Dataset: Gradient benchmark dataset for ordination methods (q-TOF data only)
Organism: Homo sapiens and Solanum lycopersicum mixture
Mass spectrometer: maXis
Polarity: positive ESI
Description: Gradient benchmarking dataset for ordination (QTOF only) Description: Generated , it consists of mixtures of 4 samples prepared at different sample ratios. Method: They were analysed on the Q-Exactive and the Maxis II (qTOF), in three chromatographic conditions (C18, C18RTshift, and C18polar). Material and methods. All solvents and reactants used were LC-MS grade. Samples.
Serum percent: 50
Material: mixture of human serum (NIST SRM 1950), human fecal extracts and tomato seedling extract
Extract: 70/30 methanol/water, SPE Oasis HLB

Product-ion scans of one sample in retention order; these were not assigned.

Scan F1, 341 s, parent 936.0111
	86.097: 10
	104.074: 9
	129.104: 27
	130.104: 7
	187.107: 7
	200.139: 6
	201.123: 100
	202.132: 6
	258.154: 6
	259.094: 6
	300.153: 9
	311.217: 6
	312.148: 11
	331.166: 6
	499.277: 12
	500.220: 6
	502.235: 6
	583.308: 6

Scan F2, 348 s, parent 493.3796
	147.120: 5
	165.090: 14
	173.109: 6
	179.036: 5
	183.082: 6
	184.076: 7
	258.138: 13
	267.097: 5
	272.159: 6
	457.354: 43
	458.365: 8
	473.351: 15
	474.362: 5
	475.369: 100
	476.372: 30
	477.358: 8
	491.365: 7
	493.378: 68

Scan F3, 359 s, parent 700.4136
	105.066: 4
	135.046: 3
	152.980: 4
	189.085: 3
	212.066: 3
	286.147: 5
	308.127: 100
	309.127: 21
	348.345: 3
	413.288: 5
	415.277: 8
	503.206: 4
	698.431: 4
	698.470: 3

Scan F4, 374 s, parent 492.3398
	93.071: 2
	133.100: 2
	135.077: 2
	137.096: 4
	164.086: 6
	165.091: 100
	166.094: 6
	167.095: 2
	177.089: 2
	184.074: 29
	185.077: 2
	203.104: 2
	204.112: 2
	205.122: 5
	311.253: 2
	456.333: 6
	457.325: 3
	474.331: 13

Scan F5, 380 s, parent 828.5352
	180.098: 4
	216.064: 8
	268.267: 7
	285.248: 4
	299.200: 4
	299.258: 100
	300.261: 14
	371.254: 7
	373.268: 3
	379.228: 17
	411.264: 4
	422.270: 14
	423.268: 10
	437.197: 10
	438.195: 4
	440.279: 50
	441.278: 10
	442.288: 4

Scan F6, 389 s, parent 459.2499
	165.090: 33
	177.163: 15
	187.146: 17
	189.161: 11
	192.957: 9
	195.004: 16
	228.979: 11
	252.918: 9
	299.257: 62
	308.948: 25
	364.972: 12
	397.172: 10
	401.201: 16
	419.219: 100
	435.183: 35
	436.184: 9
	453.174: 10
	457.324: 19

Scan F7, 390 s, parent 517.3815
	104.106: 21
	133.163: 3
	146.984: 5
	159.119: 3
	184.073: 52
	191.149: 3
	311.260: 3
	383.180: 3
	435.189: 3
	436.182: 3
	447.243: 6
	449.257: 3
	457.230: 19
	458.234: 4
	487.375: 24
	488.375: 5
	515.371: 6
	517.383: 100

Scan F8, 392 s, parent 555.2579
	147.044: 6
	151.072: 5
	165.093: 19
	177.089: 6
	180.100: 15
	181.104: 6
	217.114: 6
	256.131: 10
	391.366: 5
	442.367: 6
	452.223: 5
	511.246: 10
	516.384: 10
	517.396: 15
	518.390: 6
	535.396: 8
	537.240: 5
	555.262: 100

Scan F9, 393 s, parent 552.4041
	136.112: 41
	137.119: 10
	165.090: 24
	167.071: 13
	175.071: 5
	180.101: 100
	181.105: 11
	259.181: 29
	300.182: 7
	301.189: 8
	426.276: 9
	427.274: 6
	442.368: 13
	443.370: 5
	511.240: 5
	516.389: 42
	517.392: 20
	534.397: 8

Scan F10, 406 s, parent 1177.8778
	195.138: 1
	339.269: 6
	340.272: 2
	357.279: 100
	358.282: 25
	359.285: 3
	375.289: 16
	376.292: 4
	393.300: 2
	767.583: 2
	768.588: 1
	785.592: 9
	786.596: 4
	787.600: 1

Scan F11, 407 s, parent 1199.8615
	415.282: 100
	416.285: 25
	417.288: 3
	433.293: 4
	807.575: 11
	808.578: 5
	809.582: 1

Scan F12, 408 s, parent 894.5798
	173.022: 6
	198.052: 6
	203.178: 9
	216.062: 9
	269.226: 6
	287.236: 10
	330.282: 9
	361.274: 100
	362.278: 21
	363.284: 4
	441.240: 4
	484.286: 18
	485.285: 11
	501.353: 8
	502.293: 88
	502.358: 4
	503.294: 23
	504.301: 4

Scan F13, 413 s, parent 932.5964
	104.107: 17
	105.110: 1
	143.119: 1
	146.983: 1
	274.085: 1
	343.144: 1
	371.140: 5
	456.225: 2
	483.247: 42
	484.249: 12
	485.228: 1
	485.261: 2
	520.335: 2
	539.316: 1
	542.322: 100
	543.325: 25
	544.325: 4
	597.306: 3

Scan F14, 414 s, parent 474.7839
	104.107: 21
	124.998: 10
	143.086: 5
	164.016: 6
	165.092: 14
	184.074: 99
	201.166: 6
	258.103: 5
	313.270: 11
	337.202: 13
	337.277: 10
	411.218: 10
	427.218: 6
	429.232: 69
	430.235: 16
	447.244: 100
	448.241: 20
	465.250: 6

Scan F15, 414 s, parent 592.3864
	137.137: 4
	157.095: 7
	158.085: 5
	182.093: 13
	184.076: 12
	199.118: 18
	200.102: 6
	217.129: 100
	218.132: 11
	240.101: 4
	243.088: 5
	261.096: 8
	287.114: 5
	288.123: 9
	303.192: 4
	320.139: 11
	321.139: 5
	592.388: 49

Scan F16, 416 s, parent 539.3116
	86.097: 4
	104.107: 55
	105.111: 3
	146.982: 23
	176.992: 3
	184.073: 12
	216.976: 3
	240.101: 5
	319.196: 4
	337.205: 9
	337.274: 23
	439.223: 3
	473.199: 10
	474.200: 3
	483.248: 100
	484.256: 4
	502.331: 10
	503.335: 3

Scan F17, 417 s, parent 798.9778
	86.097: 10
	104.106: 100
	105.109: 8
	146.978: 6
	184.075: 26
	240.105: 7
	313.271: 5
	337.274: 10
	473.199: 6
	483.245: 26
	487.342: 14
	488.332: 6
	502.327: 13
	503.328: 5
	520.348: 9
	542.326: 32
	543.331: 9
	558.288: 5

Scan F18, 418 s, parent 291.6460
	104.107: 45
	112.991: 20
	118.920: 8
	125.000: 17
	136.934: 17
	154.941: 23
	162.947: 25
	172.953: 13
	180.957: 26
	184.073: 100
	190.964: 13
	192.957: 8
	198.969: 29
	210.968: 11
	216.980: 16
	228.979: 17
	240.100: 9
	274.993: 6

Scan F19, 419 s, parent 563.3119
	104.107: 46
	146.982: 25
	159.124: 3
	184.073: 28
	240.099: 6
	254.996: 3
	283.145: 3
	343.194: 10
	361.273: 7
	383.248: 3
	463.227: 7
	479.186: 8
	480.191: 3
	507.159: 5
	507.249: 100
	508.257: 7
	526.331: 8
	527.320: 3

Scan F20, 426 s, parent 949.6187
	184.073: 100
	185.078: 6
	313.275: 3
	454.291: 1
	478.333: 2
	496.340: 36
	497.345: 10
	498.346: 1
	518.323: 2

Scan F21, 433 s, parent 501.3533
	87.101: 6
	105.069: 9
	149.138: 9
	184.072: 30
	185.080: 21
	186.077: 9
	198.976: 8
	215.185: 7
	222.063: 7
	332.300: 7
	335.254: 12
	337.277: 24
	339.283: 11
	363.293: 20
	364.294: 6
	498.329: 6
	499.341: 11
	501.357: 100

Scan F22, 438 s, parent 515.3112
	86.096: 3
	104.107: 44
	146.981: 16
	180.958: 3
	184.073: 7
	198.968: 4
	216.980: 5
	240.102: 4
	313.274: 29
	314.280: 3
	334.963: 3
	415.220: 4
	449.198: 5
	459.249: 100
	460.254: 4
	478.263: 3
	478.329: 12
	479.335: 3

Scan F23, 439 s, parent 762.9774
	104.107: 100
	105.110: 8
	184.072: 16
	240.103: 4
	313.269: 9
	314.279: 3
	459.249: 33
	460.252: 5
	478.332: 18
	479.329: 5
	496.338: 10
	515.314: 5
	515.819: 3
	518.323: 23
	519.323: 6
	534.282: 4
	555.175: 5
	762.977: 3

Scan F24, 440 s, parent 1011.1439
	104.107: 39
	105.110: 2
	184.073: 3
	459.249: 39
	460.254: 8
	478.333: 2
	496.342: 6
	497.339: 2
	510.356: 4
	511.360: 1
	515.317: 2
	518.322: 100
	519.325: 18
	520.331: 2
	762.980: 2
	763.989: 1
	926.528: 2
	1011.140: 2

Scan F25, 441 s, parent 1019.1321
	104.107: 33
	184.073: 37
	185.075: 3
	378.985: 6
	459.247: 13
	460.255: 5
	478.328: 10
	479.328: 3
	496.340: 100
	497.344: 27
	498.349: 6
	518.323: 27
	519.324: 14
	520.331: 10
	521.342: 4
	673.244: 8
	991.673: 10
	992.673: 4

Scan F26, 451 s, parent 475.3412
	95.086: 6
	104.108: 6
	105.067: 5
	109.099: 13
	119.081: 5
	135.114: 5
	137.092: 10
	147.110: 6
	149.099: 12
	163.116: 8
	164.086: 7
	165.092: 100
	166.099: 19
	175.150: 7
	177.035: 7
	205.128: 5
	217.195: 5
	460.336: 5

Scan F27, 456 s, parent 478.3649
	124.119: 2
	137.096: 4
	147.118: 4
	151.075: 3
	164.082: 8
	165.091: 100
	166.095: 11
	203.106: 2
	203.140: 2
	205.121: 8
	219.137: 2
	308.292: 6
	339.287: 12
	424.335: 4
	442.347: 9
	443.345: 3
	460.350: 2
	476.382: 2

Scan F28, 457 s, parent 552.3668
	84.084: 7
	107.085: 8
	151.073: 100
	163.075: 13
	165.089: 18
	166.089: 16
	176.973: 7
	177.088: 14
	191.105: 40
	203.107: 8
	205.120: 12
	219.139: 9
	355.191: 8
	357.273: 9
	413.336: 14
	413.369: 18
	503.335: 7
	522.255: 7

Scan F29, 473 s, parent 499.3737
	104.106: 17
	111.044: 6
	165.091: 7
	173.005: 7
	184.072: 100
	185.082: 14
	238.920: 5
	327.180: 7
	333.240: 6
	337.268: 51
	385.301: 15
	410.302: 9
	415.315: 8
	469.362: 16
	496.333: 11
	497.291: 9
	497.346: 15
	499.375: 100

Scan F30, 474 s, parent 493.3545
	121.103: 6
	125.000: 9
	137.094: 6
	149.097: 18
	155.017: 6
	163.113: 10
	165.093: 58
	177.093: 6
	184.073: 100
	191.103: 15
	203.110: 13
	204.187: 6
	205.121: 19
	213.127: 8
	217.124: 6
	231.132: 6
	353.306: 7
	439.321: 10

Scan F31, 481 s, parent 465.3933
	98.096: 2
	109.102: 3
	121.102: 4
	147.120: 4
	149.096: 92
	150.101: 6
	161.132: 2
	174.103: 6
	175.110: 16
	177.166: 4
	189.127: 100
	190.131: 12
	203.144: 10
	204.146: 4
	292.299: 14
	293.310: 6
	310.309: 5
	313.251: 3

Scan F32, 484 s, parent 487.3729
	145.105: 7
	147.120: 6
	173.134: 7
	177.164: 20
	187.146: 6
	201.161: 6
	233.156: 8
	278.155: 6
	297.123: 7
	358.000: 5
	401.168: 8
	419.175: 7
	485.242: 6
	485.313: 8
	485.360: 64
	487.374: 100

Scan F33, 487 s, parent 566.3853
	137.096: 2
	165.090: 100
	166.095: 12
	177.092: 5
	179.102: 2
	191.104: 3
	205.120: 8
	219.136: 1
	231.145: 1
	233.153: 2
	358.286: 3
	359.287: 2
	371.298: 1
	426.351: 3
	427.357: 15
	428.359: 4
	429.364: 2
	546.370: 2

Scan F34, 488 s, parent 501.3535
	123.043: 3
	154.131: 3
	197.010: 2
	199.147: 3
	253.118: 2
	453.313: 2
	469.354: 3
	483.343: 3
	499.377: 13
	501.353: 100

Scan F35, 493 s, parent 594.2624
	180.102: 53
	181.106: 3
	184.074: 16
	273.159: 3
	274.169: 2
	279.231: 3
	299.141: 5
	301.155: 100
	302.159: 22
	303.154: 3
	308.125: 55
	309.129: 8
	349.153: 3
	466.232: 14
	467.241: 7
	468.238: 2
	592.325: 3
	594.260: 27

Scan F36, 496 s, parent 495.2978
	104.109: 10
	113.976: 24
	128.960: 11
	129.972: 10
	146.975: 11
	149.097: 21
	184.020: 11
	184.074: 100
	255.103: 20
	257.143: 12
	271.099: 14
	273.114: 37
	275.154: 24
	291.126: 45
	309.139: 18
	355.156: 10
	455.311: 10
	456.317: 10

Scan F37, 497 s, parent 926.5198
	171.112: 29
	203.134: 18
	211.143: 19
	242.149: 15
	274.083: 27
	343.146: 19
	359.230: 20
	371.139: 100
	372.147: 16
	456.230: 29
	484.223: 93
	485.224: 36
	495.293: 18
	597.305: 45
	668.339: 25
	669.341: 15
	739.388: 19
	810.416: 15

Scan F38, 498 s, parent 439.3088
	120.089: 6
	169.015: 4
	173.133: 5
	175.158: 6
	177.096: 4
	178.099: 5
	189.164: 8
	202.152: 5
	203.180: 6
	239.129: 13
	239.187: 4
	257.143: 27
	267.123: 4
	275.153: 100
	276.160: 15
	293.159: 10
	294.172: 4
	437.220: 5

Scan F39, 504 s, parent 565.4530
	121.100: 13
	135.116: 42
	149.134: 43
	163.147: 23
	165.090: 45
	177.131: 14
	181.121: 17
	195.136: 38
	209.153: 23
	217.194: 20
	249.183: 21
	263.200: 27
	323.277: 28
	324.277: 17
	341.283: 50
	342.285: 15
	359.292: 100
	360.299: 26

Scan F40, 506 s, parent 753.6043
	135.118: 11
	137.137: 10
	149.133: 19
	163.147: 15
	177.162: 16
	189.164: 8
	195.140: 20
	203.179: 11
	245.224: 9
	249.188: 12
	263.201: 9
	323.274: 28
	324.271: 9
	341.283: 27
	342.286: 14
	357.287: 9
	359.293: 100
	360.297: 36

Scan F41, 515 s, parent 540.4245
	102.091: 21
	107.085: 3
	123.116: 9
	124.123: 4
	128.108: 3
	135.077: 3
	137.055: 4
	165.092: 6
	198.971: 4
	283.265: 55
	284.268: 12
	300.285: 9
	340.320: 100
	341.326: 29
	342.329: 7
	366.333: 11
	415.254: 3
	540.425: 9

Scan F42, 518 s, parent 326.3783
	125.022: 2
	137.098: 3
	184.209: 6
	186.222: 47
	187.224: 5
	192.968: 2
	220.874: 2
	263.908: 3
	326.377: 100

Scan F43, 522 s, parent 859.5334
	93.072: 1
	173.105: 1
	185.073: 2
	431.293: 1
	434.136: 2
	441.344: 1
	472.481: 1
	501.350: 2
	529.199: 2
	667.188: 1
	857.427: 2
	859.539: 100

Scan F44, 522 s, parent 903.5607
	155.073: 3
	248.175: 2
	477.966: 2
	488.359: 2
	516.206: 2
	622.029: 2
	903.565: 100

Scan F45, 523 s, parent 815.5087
	104.107: 2
	184.073: 1
	185.076: 2
	197.078: 1
	216.159: 1
	341.299: 1
	420.245: 1
	445.073: 1
	459.211: 2
	499.338: 1
	517.283: 2
	524.374: 1
	533.261: 1
	574.235: 1
	729.397: 1
	815.510: 100

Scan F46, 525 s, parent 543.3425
	86.097: 10
	104.106: 50
	121.100: 3
	146.981: 24
	176.997: 3
	184.072: 14
	198.971: 5
	216.980: 3
	240.098: 6
	254.997: 5
	334.957: 4
	341.305: 29
	477.228: 3
	487.278: 100
	488.280: 4
	506.297: 4
	506.354: 15
	507.371: 4

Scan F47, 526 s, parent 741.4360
	104.105: 1
	133.083: 1
	147.119: 1
	155.066: 1
	184.075: 3
	189.983: 1
	240.102: 1
	319.227: 3
	321.098: 1
	525.374: 1
	599.061: 1
	622.055: 1
	655.304: 1
	683.424: 2
	683.471: 1
	739.476: 1
	739.564: 1
	741.439: 100

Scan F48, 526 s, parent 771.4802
	104.105: 3
	107.083: 1
	135.116: 1
	173.094: 1
	184.071: 2
	277.142: 1
	317.178: 1
	353.266: 1
	397.238: 1
	409.224: 1
	487.270: 1
	524.373: 1
	525.367: 1
	583.283: 1
	622.033: 1
	767.523: 1
	771.487: 100

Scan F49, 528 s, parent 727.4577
	95.085: 1
	104.108: 3
	134.087: 1
	145.080: 1
	184.075: 3
	254.132: 1
	272.151: 2
	470.319: 1
	489.285: 1
	727.460: 100

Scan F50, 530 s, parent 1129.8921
	149.132: 2
	163.148: 2
	169.122: 2
	177.163: 2
	195.137: 3
	209.154: 3
	223.169: 3
	237.184: 2
	245.226: 3
	249.185: 3
	263.201: 3
	277.216: 2
	323.273: 5
	341.283: 14
	342.287: 4
	359.294: 100
	360.297: 25
	361.300: 3

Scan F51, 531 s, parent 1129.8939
	149.132: 3
	163.148: 2
	169.123: 2
	177.163: 2
	191.179: 2
	195.138: 4
	209.153: 3
	223.169: 3
	237.185: 2
	245.226: 3
	249.184: 3
	263.200: 3
	323.273: 5
	341.283: 14
	342.287: 3
	359.294: 100
	360.297: 24
	361.300: 3

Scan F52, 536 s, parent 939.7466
	321.210: 1
	339.220: 24
	340.224: 4
	357.230: 49
	358.233: 10
	359.233: 1
	375.241: 7
	376.246: 2
	380.248: 1
	639.486: 100
	640.490: 38
	641.494: 8

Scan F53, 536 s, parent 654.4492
	189.006: 9
	199.025: 8
	252.080: 9
	269.084: 9
	270.090: 9
	271.085: 11
	299.115: 12
	334.163: 15
	335.162: 7
	336.175: 100
	337.179: 65
	338.183: 11
	339.184: 21
	354.189: 21
	355.191: 62
	356.197: 13
	357.196: 7
	368.166: 12

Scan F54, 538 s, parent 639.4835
	321.209: 19
	322.214: 4
	323.257: 3
	337.167: 1
	339.220: 100
	339.283: 3
	340.223: 15
	341.224: 3
	357.230: 90
	358.234: 19
	359.235: 2
	362.235: 1
	375.241: 13
	376.245: 3
	380.245: 3
	639.488: 9

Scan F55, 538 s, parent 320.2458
	93.074: 48
	95.085: 100
	97.064: 53
	107.083: 82
	109.096: 50
	117.070: 45
	128.987: 45
	136.120: 43
	139.113: 46
	151.007: 59
	151.114: 79
	171.033: 73
	189.049: 76
	225.057: 46
	247.239: 47
	255.122: 80
	257.113: 65
	259.130: 51

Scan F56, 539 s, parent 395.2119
	131.989: 14
	141.942: 8
	170.992: 9
	174.992: 9
	187.026: 10
	189.005: 11
	229.052: 9
	241.053: 26
	257.040: 10
	257.063: 15
	259.064: 100
	260.064: 12
	335.172: 10
	336.185: 14
	337.156: 9
	339.219: 22
	355.184: 19
	357.225: 9

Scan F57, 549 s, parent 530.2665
	102.946: 4
	142.978: 5
	165.090: 8
	267.097: 4
	281.103: 5
	347.161: 5
	348.176: 12
	349.181: 17
	350.187: 4
	361.180: 11
	494.245: 9
	496.238: 6
	510.249: 6
	512.193: 4
	512.258: 100
	513.264: 36
	514.270: 9
	515.267: 38

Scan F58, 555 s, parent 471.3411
	123.114: 6
	165.097: 6
	181.081: 5
	201.155: 7
	241.162: 5
	287.235: 6
	321.272: 27
	322.280: 8
	355.162: 10
	373.166: 8
	375.179: 10
	428.206: 6
	429.217: 6
	431.202: 11
	447.221: 21
	449.213: 8
	451.222: 9
	471.343: 100

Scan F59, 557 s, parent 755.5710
	178.089: 2
	184.074: 17
	313.274: 2
	321.241: 55
	322.245: 16
	323.250: 3
	337.207: 2
	355.223: 3
	455.309: 9
	456.327: 6
	457.219: 2
	457.327: 100
	458.331: 31
	459.337: 5
	502.389: 2
	605.397: 3
	606.404: 3
	755.582: 2

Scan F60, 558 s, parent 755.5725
	184.071: 18
	191.033: 2
	287.142: 2
	321.239: 100
	322.243: 25
	337.206: 2
	355.211: 2
	373.226: 2
	455.312: 16
	456.316: 8
	457.328: 82
	458.222: 2
	458.333: 25
	459.335: 4
	605.338: 2
	605.396: 4
	606.407: 2
	755.576: 2
